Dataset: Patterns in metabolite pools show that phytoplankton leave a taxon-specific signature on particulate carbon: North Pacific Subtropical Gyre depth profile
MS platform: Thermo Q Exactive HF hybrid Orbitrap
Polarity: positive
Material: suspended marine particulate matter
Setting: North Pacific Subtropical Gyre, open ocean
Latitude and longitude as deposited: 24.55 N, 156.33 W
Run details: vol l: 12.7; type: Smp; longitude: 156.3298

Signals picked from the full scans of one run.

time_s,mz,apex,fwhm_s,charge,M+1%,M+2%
36,114.559,3.3e6,3,-,-,-
36,116.002,3.0e6,2,-,-,-
36,159.560,2.9e6,2,-,-,-
36,250.473,2.8e6,2,-,-,-
36,183.514,2.8e6,2,-,-,-
36,296.953,2.7e6,3,2,62,-
36,257.498,2.7e6,3,2,35,-
36,286.950,2.6e6,2,-,-,-
36,302.453,2.5e6,2,2,51,-
36,218.993,2.4e6,2,2,22,-
36,311.458,2.3e6,2,2,54,-
36,318.465,2.3e6,2,2,43,-
36,332.272,2.3e6,2,3,94,-
36,332.938,2.2e6,2,3,58,-
36,190.504,2.1e6,2,-,-,-
36,235.494,2.1e6,2,2,28,-
36,104.031,2.0e6,2,-,-,-
36,143.006,2.0e6,2,-,-,-
36,203.998,1.9e6,3,-,-,-
36,225.477,1.9e6,2,2,31,-
36,223.488,1.9e6,2,-,-,-
36,185.005,1.9e6,3,-,-,-
36,243.483,1.9e6,2,-,-,-
36,183.016,1.8e6,2,-,-,-
36,224.460,1.8e6,3,2,37,-
36,126.006,1.8e6,2,-,-,-
36,305.940,1.7e6,2,2,38,-
36,295.462,1.7e6,2,2,49,-
36,377.435,1.7e6,2,2,61,-
36,155.513,1.7e6,2,-,-,-
36,385.424,1.7e6,2,-,-,-
36,252.962,1.7e6,2,-,-,-
36,102.533,1.6e6,2,-,-,-
36,223.986,1.6e6,3,2,45,-
36,303.451,1.6e6,2,-,-,-
36,431.936,1.6e6,3,1,41,45
36,278.027,1.4e6,2,-,-,-
36,331.938,1.4e6,2,-,-,-
36,197.006,1.4e6,3,-,-,-
36,322.966,1.4e6,2,-,-,-
36,306.957,1.4e6,2,-,-,-
36,313.947,1.4e6,2,2,56,-
36,158.483,1.3e6,2,-,-,-
36,196.039,1.3e6,3,-,-,-
36,162.504,1.3e6,2,-,-,-
36,233.466,1.3e6,2,-,-,-
36,147.992,1.2e6,2,-,-,-
36,337.264,1.2e6,2,3,67,-
36,221.971,1.2e6,3,-,-,-
36,140.003,1.2e6,3,-,-,-
36,255.008,1.2e6,3,2,43,-
36,156.011,1.2e6,2,-,-,-
36,337.930,1.1e6,2,-,-,-
36,338.929,1.1e6,2,2,52,-
36,299.474,1.1e6,2,-,-,-
36,291.961,1.1e6,2,2,54,-
36,264.047,1.1e6,3,-,-,-
36,176.554,1.0e6,2,-,-,-
36,238.982,1.0e6,3,-,-,-
36,408.920,1.0e6,3,-,-,-
36,216.471,9.9e5,2,-,-,-
36,134.082,9.8e5,3,-,-,-
36,151.493,9.7e5,2,-,-,-
36,310.441,9.6e5,2,-,-,-
36,292.959,9.4e5,2,-,-,-
36,375.944,9.3e5,1,-,-,-
36,378.934,9.2e5,2,2,78,-
36,105.493,9.1e5,2,-,-,-
36,445.392,9.0e5,2,2,66,-
36,198.479,9.0e5,2,-,-,-
36,184.032,8.8e5,2,-,-,-
36,447.914,8.7e5,2,-,-,-
36,149.478,8.5e5,2,-,-,-
36,350.913,8.3e5,2,-,-,-
36,263.996,8.2e5,2,-,-,-
36,225.459,8.1e5,2,-,-,-
36,452.541,7.6e5,1,-,-,-
36,360.410,7.6e5,2,-,-,-
36,164.492,7.6e5,2,-,-,-
36,222.709,7.5e5,2,-,-,-
36,231.975,7.4e5,2,-,-,-
36,232.449,7.2e5,2,-,-,-
37,171.008,8.2e6,2,2,13,-
37,195.040,3.8e6,3,2,23,-
37,183.017,1.9e6,2,-,-,-
37,312.931,1.8e6,2,2,38,-
37,326.454,1.7e6,2,2,29,-
37,265.487,1.7e6,2,2,34,-
37,230.976,1.6e6,2,2,33,-
37,290.945,1.4e6,2,2,49,-
37,385.924,1.4e6,2,-,-,-
37,176.524,1.3e6,3,-,-,-
37,134.001,1.3e6,2,-,-,-
37,315.478,1.2e6,3,-,-,-
37,386.422,1.2e6,2,2,57,-
37,262.997,1.2e6,2,-,-,-
37,378.433,1.1e6,3,-,-,-
37,319.447,1.0e6,2,-,-,-
37,260.555,9.2e5,2,-,-,-
37,243.501,8.8e5,3,-,-,-
37,371.426,8.6e5,2,-,-,-
37,393.413,8.1e5,2,-,-,-
37,115.558,8.0e5,3,-,-,-
37,492.362,7.9e5,2,2,79,-
37,373.916,7.5e5,2,-,-,-
37,446.391,7.5e5,2,2,67,-
37,178.996,7.4e5,2,-,-,-
37,260.002,2.3e6,2,-,-,-
37,191.521,8.8e5,2,-,-,-
37,307.432,7.3e5,2,-,-,-
37,185.115,3.3e6,2,-,-,-
37,236.072,3.0e6,1,-,-,-
37,368.940,1.9e6,2,-,-,-
37,367.906,1.0e6,1,-,-,-
38,229.958,1.2e7,1,1,9,10
38,164.921,7.2e6,1,-,-,-
38,142.939,5.0e6,1,-,-,-
38,245.936,3.9e6,1,-,-,-
38,390.922,2.0e6,2,1,28,34
38,224.979,1.1e6,1,-,-,-
38,510.859,9.6e5,2,1,54,49
38,406.899,7.2e5,1,-,-,-
42,314.779,2.9e6,1,-,-,-
42,316.777,1.8e6,1,-,-,-
42,372.738,1.8e6,1,-,-,-
42,312.782,1.8e6,1,-,-,-
42,374.735,1.4e6,1,-,-,-
42,430.697,1.3e6,1,-,-,-
42,432.694,1.1e6,1,-,-,-
42,292.785,7.9e5,1,-,-,-
42,350.744,7.4e5,1,-,-,-
42,490.653,7.2e5,1,-,-,-
43,264.853,5.0e6,2,-,-,-
43,266.850,4.9e6,2,-,-,-
43,256.821,4.8e6,2,-,-,-
43,138.907,4.1e6,1,-,-,-
43,254.824,3.7e6,2,-,-,-
43,324.808,3.3e6,1,-,-,-
43,196.865,3.2e6,1,-,-,-
43,198.862,3.1e6,1,-,-,-
43,140.904,2.8e6,1,-,-,-
43,322.811,2.5e6,1,-,-,-
43,382.767,2.4e6,1,-,-,-
43,258.818,2.3e6,2,-,-,-
43,182.033,2.2e6,2,1,8,45
43,312.843,1.9e6,2,-,-,-
43,310.846,1.6e6,2,-,-,-
43,326.805,1.5e6,1,-,-,-
43,380.770,1.5e6,1,-,-,-
43,384.764,1.5e6,1,-,-,-
43,268.847,1.5e6,2,-,-,-
43,302.814,1.4e6,1,-,-,-
43,370.801,1.4e6,1,-,-,-
43,440.726,1.3e6,1,-,-,-
43,442.723,1.2e6,1,-,-,-
43,244.855,1.2e6,1,-,-,-
43,360.772,1.2e6,1,-,-,-
43,141.006,1.2e6,2,-,-,-
43,242.858,1.0e6,1,-,-,-
43,368.804,1.0e6,1,-,-,-
43,300.817,9.3e5,1,-,-,-
43,428.760,9.1e5,1,-,-,-
43,200.859,8.7e5,1,-,-,-
43,372.799,8.4e5,1,-,-,-
43,362.770,7.8e5,1,-,-,-
43,304.811,7.6e5,1,-,-,-
43,438.729,7.4e5,1,-,-,-
43,430.757,7.3e5,1,-,-,-
43,156.042,1.9e7,2,1,5,7
43,206.894,1.0e7,1,-,-,-
43,208.891,6.3e6,1,-,-,-
43,274.881,5.7e6,2,-,-,-
43,148.935,3.6e6,2,-,-,-
43,276.879,3.5e6,2,-,-,-
43,332.840,3.3e6,1,-,-,-
43,334.837,3.1e6,1,-,-,-
43,402.825,3.1e6,2,-,-,-
43,400.828,3.0e6,2,-,-,-
43,392.796,2.7e6,1,-,-,-
43,320.874,2.5e6,2,1,12,87
43,252.887,2.5e6,1,-,-,-
43,390.799,2.1e6,1,-,-,-
43,254.884,2.1e6,1,-,-,-
43,460.783,1.8e6,1,-,-,-
43,380.830,1.7e6,1,-,-,-
43,378.833,1.5e6,1,-,-,-
43,96.922,1.5e6,2,-,-,-
43,194.928,1.4e6,2,-,-,-
43,458.786,1.4e6,1,-,-,-
43,448.818,1.3e6,1,-,-,-
43,394.793,1.3e6,1,-,-,-
43,446.821,1.1e6,1,-,-,-
43,438.789,1.1e6,1,-,-,-
43,210.888,1.0e6,1,-,-,-
43,506.777,1.0e6,1,-,-,-
43,526.774,1.0e6,1,-,-,-
43,336.834,9.6e5,1,-,-,-
43,404.822,9.0e5,1,-,-,-
43,222.868,8.5e5,1,-,-,-
43,167.967,8.5e5,2,-,-,-
43,216.923,3.1e7,2,1,2,33
43,262.916,6.3e6,2,1,10,45
43,342.869,5.0e6,2,-,-,-
43,410.856,4.1e6,2,-,-,-
43,344.866,3.3e6,2,-,-,-
43,412.853,2.7e6,2,-,-,-
43,388.862,2.5e6,2,-,-,-
43,157.030,2.2e6,2,-,-,-
43,390.859,1.9e6,2,-,-,-
43,232.897,1.8e6,2,-,-,-
43,470.812,1.8e6,1,-,-,-
43,468.815,1.7e6,2,-,-,-
43,456.849,1.7e6,2,-,-,-
43,536.803,1.4e6,2,-,-,-
43,538.800,1.3e6,1,-,-,-
43,528.771,1.2e6,1,-,-,-
43,606.787,9.6e5,1,-,-,-
43,516.805,9.4e5,2,-,-,-
43,210.906,9.0e5,4,-,-,-
43,131.129,8.6e5,2,-,-,-
43,596.759,8.5e5,1,-,-,-
43,172.094,8.4e5,2,-,-,-
43,280.890,8.2e5,3,-,-,-
43,514.808,7.9e5,2,-,-,-
43,336.852,7.5e5,3,-,-,-
43,140.068,7.2e7,2,1,5,-
43,226.952,3.7e7,2,1,3,1
43,135.048,2.7e7,3,1,6,4
43,158.964,1.4e7,2,1,2,-
43,90.977,1.0e7,2,-,-,-
43,185.115,9.4e6,4,1,7,-
43,352.898,8.2e6,2,-,-,-
43,204.957,7.3e6,2,1,12,12
43,284.910,6.0e6,2,-,-,-
43,420.885,5.8e6,2,-,-,-
43,154.084,5.2e6,3,1,6,-
43,330.903,5.1e6,2,1,10,40
43,398.891,3.5e6,2,1,15,46
43,488.873,3.4e6,2,-,-,-
43,478.844,2.8e6,2,-,-,-
43,354.895,2.6e6,2,-,-,-
43,466.878,2.4e6,2,1,16,36
43,546.832,2.1e6,2,-,-,-
43,286.907,1.8e6,2,-,-,-
43,422.882,1.7e6,2,-,-,-
43,242.926,1.6e6,2,-,-,-
43,480.841,1.6e6,2,-,-,-
43,184.095,1.5e6,2,-,-,-
43,524.837,1.5e6,2,-,-,-
43,614.819,1.4e6,2,-,-,-
43,177.996,1.3e6,3,-,-,-
43,548.828,1.3e6,2,-,-,-
43,458.847,1.2e6,2,-,-,-
43,490.870,1.0e6,1,-,-,-
43,526.834,1.0e6,2,-,-,-
43,592.825,9.5e5,2,-,-,-
43,604.790,8.8e5,1,-,-,-
43,616.816,8.5e5,1,-,-,-
43,682.807,8.5e5,1,-,-,-
43,182.079,7.7e5,2,-,-,-
43,594.821,7.7e5,2,-,-,-
43,584.793,7.6e5,2,-,-,-
44,98.058,1.1e7,2,1,3,-
44,272.945,9.7e6,2,1,12,13
44,294.939,6.1e6,2,-,-,-
44,362.926,6.0e6,2,-,-,-
44,162.113,5.0e6,2,1,6,-
44,340.932,4.6e6,2,1,10,13
44,430.914,4.0e6,1,-,-,-
44,408.919,3.2e6,2,1,14,-
44,169.046,2.2e6,4,-,-,-
44,556.860,2.1e6,2,-,-,-
44,498.902,1.9e6,2,-,-,-
44,476.907,1.8e6,2,-,-,-
44,277.098,1.7e6,3,1,11,-
44,534.866,1.6e6,2,-,-,-
44,318.937,1.5e6,2,1,22,28
44,624.848,1.5e6,1,-,-,-
44,356.910,1.4e6,2,-,-,-
44,346.881,1.4e6,2,-,-,-
44,566.889,1.2e6,1,-,-,-
44,291.977,1.1e6,2,1,24,31
44,602.853,1.1e6,2,-,-,-
44,414.869,1.1e6,2,-,-,-
44,386.925,1.1e6,2,-,-,-
44,250.051,1.0e6,4,-,-,-
44,544.895,9.9e5,2,-,-,-
44,376.896,8.4e5,2,-,-,-
44,670.841,8.0e5,1,-,-,-
44,482.856,7.9e5,2,-,-,-
44,692.835,7.8e5,1,-,-,-
44,201.056,7.3e5,2,-,-,-
44,179.074,2.0e7,2,1,7,4
44,236.072,8.9e6,5,1,10,4
44,220.935,4.2e6,2,-,-,-
44,288.922,4.0e6,2,-,-,-
44,176.128,3.6e6,3,1,7,-
44,193.155,1.2e6,2,-,-,-
44,424.897,9.4e5,2,-,-,-
44,117.055,9.1e5,2,-,-,-
44,402.903,7.5e5,2,-,-,-
44,151.035,5.7e7,5,1,0,14
44,128.019,9.7e6,5,1,3,15
44,104.107,7.6e6,3,1,5,-
44,192.062,4.6e6,5,1,13,14
44,100.025,3.9e6,7,1,13,15
44,257.147,3.8e6,3,1,11,-
44,110.009,3.1e6,5,1,11,12
44,152.039,2.9e6,5,1,20,13
44,265.016,2.9e6,2,1,22,29
44,278.893,2.3e6,3,-,-,-
44,193.974,1.6e6,3,-,-,-
44,242.000,1.3e6,2,-,-,-
44,129.020,1.3e6,5,-,-,-
44,334.915,1.2e6,2,-,-,-
44,413.267,1.1e6,4,-,-,-
44,142.052,1.1e6,7,-,-,-
44,307.954,8.8e5,2,-,-,-
44,392.874,8.1e5,2,-,-,-
45,118.087,4.5e7,3,1,5,-
45,123.041,3.9e7,6,1,13,15
45,102.034,2.5e7,3,-,-,-
45,167.013,2.4e7,3,1,5,-
45,164.067,1.2e7,6,1,5,14
45,141.051,9.8e6,7,1,4,13
45,139.018,9.3e6,3,1,4,-
45,125.986,8.3e6,3,1,3,-
45,97.992,7.7e6,3,-,-,-
45,152.036,6.9e6,5,1,8,5
45,143.997,4.9e6,3,-,-,-
45,95.044,3.5e6,7,-,-,-
45,94.546,3.0e6,6,-,-,-
45,90.526,3.0e6,3,-,-,-
45,180.073,2.7e6,9,-,-,-
45,111.040,2.5e6,3,-,-,-
45,102.536,2.3e6,3,-,-,-
45,208.040,2.2e6,3,-,-,-
45,280.993,2.1e6,2,-,-,-
45,94.547,1.8e6,6,-,-,-
45,188.062,1.4e6,3,2,19,-
45,165.068,1.3e6,6,-,-,-
45,116.002,1.2e6,3,-,-,-
45,143.082,1.0e6,4,-,-,-
45,257.977,9.7e5,2,-,-,-
45,239.967,9.6e5,2,-,-,-
45,270.965,8.5e5,4,-,-,-
45,94.046,2.2e7,7,1,1,-
45,146.118,1.4e7,2,1,6,-
45,138.055,5.3e6,1,-,-,-
45,122.547,4.7e6,5,-,-,-
45,166.084,1.9e6,3,-,-,-
45,147.048,1.0e6,3,-,-,-
46,160.037,4.9e6,2,1,7,-
46,135.003,3.7e6,2,-,-,-
46,158.118,9.6e5,2,-,-,-
46,277.116,9.1e5,1,-,-,-
46,174.014,1.8e6,1,-,-,-
46,161.063,9.8e5,2,-,-,-
46,239.051,9.6e5,1,-,-,-
46,130.050,8.7e5,2,-,-,-
46,117.103,6.7e6,3,1,4,-
46,99.092,1.4e6,4,-,-,-
46,102.092,1.1e6,3,-,-,-
46,186.061,1.1e6,2,-,-,-
46,128.118,9.3e5,7,-,-,-
46,113.108,7.3e5,2,-,-,-
47,164.921,1.7e6,10,-,-,-
47,106.087,1.5e6,2,-,-,-
47,169.072,1.3e6,3,-,-,-
47,111.092,1.2e6,7,-,-,-
47,100.076,1.0e6,4,-,-,-
47,256.821,7.6e5,2,-,-,-
47,141.007,1.7e6,6,-,-,-
47,115.087,1.6e6,5,-,-,-
47,254.987,1.2e6,6,1,21,53
47,104.071,1.1e6,3,-,-,-
47,204.123,8.9e5,3,-,-,-
47,113.071,8.6e5,6,-,-,-
47,129.102,8.3e5,3,-,-,-
47,182.033,3.0e6,2,1,4,38
47,151.144,8.9e7,2,1,7,-
47,133.099,3.0e6,3,1,6,-
48,112.051,5.9e6,2,-,-,-
48,159.017,1.4e6,7,1,12,-
48,132.102,1.3e7,7,1,6,1
48,269.125,1.8e6,2,-,-,-
48,124.087,1.5e6,4,-,-,-
48,135.066,1.4e6,1,-,-,-
48,97.077,1.0e6,5,-,-,-
48,118.123,3.7e6,2,1,4,-
48,227.082,3.1e6,2,1,5,13
48,167.023,2.2e6,2,-,-,-
48,189.005,1.7e6,2,-,-,-
48,232.061,1.5e6,2,1,12,17
48,160.133,1.4e6,3,1,8,-
48,397.020,1.4e6,2,1,11,-
48,202.033,1.2e6,2,-,-,-
48,186.055,1.2e6,2,-,-,-
48,223.057,1.1e6,2,-,-,-
48,204.066,1.1e6,2,-,-,-
